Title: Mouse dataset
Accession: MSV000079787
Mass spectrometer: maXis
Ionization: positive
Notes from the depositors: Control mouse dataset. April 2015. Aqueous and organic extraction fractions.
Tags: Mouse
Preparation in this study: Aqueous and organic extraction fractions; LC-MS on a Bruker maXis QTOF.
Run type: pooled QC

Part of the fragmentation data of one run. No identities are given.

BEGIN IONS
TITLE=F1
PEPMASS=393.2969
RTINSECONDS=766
393.297 100
372.258 11
371.773 12
362.758 11
362.261 11
281.165 13
266.245 12
264.266 38
254.861 12
250.249 10
198.966 18
184.076 28
180.954 18
149.024 46
END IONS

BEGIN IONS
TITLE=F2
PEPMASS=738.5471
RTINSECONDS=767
738.547 100
735.458 4
693.509 4
623.961 4
598.484 7
477.684 4
337.271 5
268.882 4
265.103 5
184.074 32
165.096 4
159.118 5
123.123 4
94.069 4
END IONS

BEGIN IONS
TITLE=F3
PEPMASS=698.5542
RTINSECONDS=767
695.517 8
518.499 9
490.144 8
443.260 8
415.030 9
329.817 8
285.844 8
274.089 8
265.268 21
264.266 13
184.072 100
149.130 9
143.019 9
138.052 8
END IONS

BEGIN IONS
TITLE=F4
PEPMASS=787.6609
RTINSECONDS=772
787.654 6
726.538 5
649.505 5
648.514 17
647.499 35
606.551 9
605.543 27
604.532 5
603.526 11
267.274 6
185.077 8
184.073 100
137.133 6
109.105 5
END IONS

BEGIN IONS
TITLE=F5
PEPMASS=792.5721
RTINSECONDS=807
790.566 4
780.553 5
745.466 5
721.479 6
652.537 8
651.530 14
605.543 6
598.485 4
597.485 6
575.499 5
185.078 9
184.073 100
146.982 11
124.999 4
END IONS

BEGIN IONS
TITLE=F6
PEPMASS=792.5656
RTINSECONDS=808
781.554 6
780.554 9
745.477 5
721.475 5
652.536 11
651.531 37
623.506 6
605.554 5
575.500 5
478.328 4
354.280 5
186.075 5
184.072 100
146.981 11
END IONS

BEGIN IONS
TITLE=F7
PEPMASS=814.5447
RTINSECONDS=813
771.492 9
757.512 11
673.514 23
636.594 8
527.338 10
478.334 10
279.275 8
187.078 8
186.075 12
185.078 17
184.072 100
164.009 19
146.981 9
120.965 11
END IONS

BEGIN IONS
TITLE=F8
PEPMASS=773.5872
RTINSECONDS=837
756.518 8
731.494 9
635.519 11
631.558 12
630.556 21
629.651 8
629.549 33
498.302 7
436.281 8
386.268 9
185.076 18
184.072 100
164.005 11
124.995 8
END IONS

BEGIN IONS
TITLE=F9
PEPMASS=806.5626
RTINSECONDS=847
804.547 6
751.174 5
749.505 6
623.501 5
622.456 5
621.476 6
503.978 5
476.288 5
358.709 5
283.701 5
244.166 5
184.073 100
146.980 14
135.124 5
END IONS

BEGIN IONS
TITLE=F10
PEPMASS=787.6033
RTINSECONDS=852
787.607 14
785.224 11
784.738 8
784.578 10
784.515 7
784.176 26
772.986 8
736.158 7
615.415 7
601.520 8
474.289 6
335.869 9
184.073 100
98.987 8
END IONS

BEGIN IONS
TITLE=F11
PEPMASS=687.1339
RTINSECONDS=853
687.141 100
685.055 18
560.498 16
548.347 16
537.681 16
496.824 17
470.957 17
429.297 17
409.273 18
403.739 17
351.214 17
255.156 15
214.122 18
184.073 15
END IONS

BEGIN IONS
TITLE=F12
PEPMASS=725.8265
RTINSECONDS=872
725.824 100
711.548 9
707.710 7
699.475 7
691.659 9
613.900 8
554.876 7
517.992 7
516.326 9
491.276 7
468.808 8
461.541 7
186.117 8
149.099 7
END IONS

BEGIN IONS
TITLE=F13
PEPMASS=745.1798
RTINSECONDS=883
745.176 100
741.523 15
741.154 17
737.853 15
733.147 14
707.196 14
699.474 16
698.859 14
648.431 14
566.360 16
525.273 15
331.217 15
219.136 13
103.073 15
END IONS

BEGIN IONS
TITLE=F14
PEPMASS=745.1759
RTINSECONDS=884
745.180 100
742.240 9
725.487 10
710.488 10
685.784 9
621.404 9
605.555 9
525.349 9
454.314 10
445.286 9
237.995 8
176.140 8
157.106 19
115.081 9
END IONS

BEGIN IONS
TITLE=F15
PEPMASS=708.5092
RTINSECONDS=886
706.507 7
706.465 11
706.113 8
664.457 34
663.448 71
659.425 7
608.398 40
607.391 75
552.330 27
551.328 100
496.273 46
495.265 78
468.429 7
457.054 8
END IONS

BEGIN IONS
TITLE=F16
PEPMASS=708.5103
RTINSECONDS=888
665.454 17
664.453 45
663.454 100
609.404 14
608.389 37
607.389 94
553.336 10
552.331 39
551.327 75
497.268 11
496.268 39
495.264 82
440.214 16
439.204 15
END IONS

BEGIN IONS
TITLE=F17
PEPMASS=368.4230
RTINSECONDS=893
368.425 100
327.184 11
323.268 11
268.139 12
265.249 10
239.265 12
215.873 11
206.934 13
195.989 10
184.896 19
168.897 12
136.009 12
133.084 14
127.108 13
END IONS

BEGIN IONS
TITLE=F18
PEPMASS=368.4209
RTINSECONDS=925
324.328 40
321.060 31
285.000 30
282.881 29
259.191 28
246.880 25
234.066 34
181.833 34
160.039 25
135.025 25
135.005 100
117.956 29
103.122 24
80.924 33
END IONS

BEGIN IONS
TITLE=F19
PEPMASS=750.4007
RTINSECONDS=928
748.253 7
747.497 9
712.385 10
711.376 53
710.383 36
709.377 100
705.990 7
562.360 8
411.909 7
324.908 7
226.951 9
192.141 7
185.167 7
175.955 7
END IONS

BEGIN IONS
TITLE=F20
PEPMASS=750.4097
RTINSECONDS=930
748.473 12
733.984 9
712.384 34
711.381 48
711.115 9
710.383 50
709.380 100
631.417 9
615.381 8
378.795 10
339.942 10
330.656 8
301.211 10
148.997 9
END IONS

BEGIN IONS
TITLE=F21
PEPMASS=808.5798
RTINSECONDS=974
808.573 52
751.458 11
750.515 19
750.503 22
749.500 51
627.537 12
626.514 35
625.516 43
604.540 13
603.532 32
549.505 15
207.999 14
184.072 100
146.980 67
END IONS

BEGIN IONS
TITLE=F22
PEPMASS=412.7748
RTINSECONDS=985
341.227 16
338.204 35
337.205 100
321.209 26
320.196 33
319.193 97
295.189 15
274.822 39
256.819 16
250.104 19
240.023 15
181.020 17
163.014 46
124.999 23
END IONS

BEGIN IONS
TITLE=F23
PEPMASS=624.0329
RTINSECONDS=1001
624.036 2
622.029 100
558.015 5
541.007 2
540.006 15
477.989 6
475.994 3
455.989 3
415.970 3
393.969 4
END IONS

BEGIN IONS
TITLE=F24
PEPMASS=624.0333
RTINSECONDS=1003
622.029 100
558.018 6
540.005 11
477.989 6
475.990 3
455.985 3
415.973 2
413.974 2
393.969 4
331.955 2
END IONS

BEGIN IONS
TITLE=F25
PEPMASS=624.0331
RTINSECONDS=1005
624.035 3
622.029 100
558.016 4
541.006 3
540.007 12
477.988 7
475.994 3
455.988 3
413.975 2
393.971 3
END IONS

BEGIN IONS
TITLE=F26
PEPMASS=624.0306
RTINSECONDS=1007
624.031 3
622.029 100
558.015 6
541.009 3
540.007 13
477.988 5
475.993 3
455.986 3
393.969 4
END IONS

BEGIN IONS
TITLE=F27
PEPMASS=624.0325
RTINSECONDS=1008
624.031 3
622.028 100
558.018 5
540.006 14
477.989 4
475.994 3
455.988 3
413.975 3
393.971 4
END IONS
